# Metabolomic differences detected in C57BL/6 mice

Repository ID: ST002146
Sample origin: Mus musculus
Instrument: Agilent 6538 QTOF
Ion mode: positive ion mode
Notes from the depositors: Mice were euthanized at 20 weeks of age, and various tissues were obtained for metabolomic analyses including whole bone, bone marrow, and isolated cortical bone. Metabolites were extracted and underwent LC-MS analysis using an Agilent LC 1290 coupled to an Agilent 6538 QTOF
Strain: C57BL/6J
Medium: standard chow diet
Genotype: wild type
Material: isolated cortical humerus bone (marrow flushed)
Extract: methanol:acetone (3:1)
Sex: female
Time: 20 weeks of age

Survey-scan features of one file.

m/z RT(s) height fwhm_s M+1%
764.673 233 1.8e3 14 -
560.711 233 1.8e3 11 -
496.811 233 1.7e3 5 -
1110.553 233 1.6e3 10 -
432.766 233 1.6e3 8 -
1068.573 233 1.4e3 10 -
142.119 233 1.4e3 14 -
1094.581 233 1.4e3 11 -
1152.533 233 1.2e3 7 -
292.208 235 4.2e3 15 -
536.794 235 2.6e3 33 -
639.378 235 2.2e3 8 -
816.692 235 2.2e3 16 -
238.836 235 2.2e3 18 -
680.714 235 2.1e3 23 -
842.690 235 2.1e3 12 -
678.711 235 2.1e3 16 -
370.864 235 2.0e3 35 -
788.680 235 1.8e3 15 -
942.628 235 1.8e3 12 -
746.700 235 1.7e3 11 -
1026.597 235 1.7e3 15 -
882.678 235 1.6e3 14 -
876.640 235 1.6e3 12 -
1096.572 235 1.6e3 5 -
886.666 235 1.6e3 14 -
704.714 235 1.5e3 14 -
1126.536 235 1.5e3 14 -
230.113 235 1.2e3 8 -
314.187 236 6.7e3 14 -
248.866 236 5.9e3 50 -
250.862 236 3.0e3 49 -
494.814 236 2.9e3 33 -
622.752 236 2.9e3 29 -
900.649 236 2.6e3 15 -
758.722 236 2.3e3 12 -
730.726 236 1.9e3 10 -
774.698 236 1.8e3 16 -
662.742 236 1.8e3 14 -
936.687 236 1.7e3 15 -
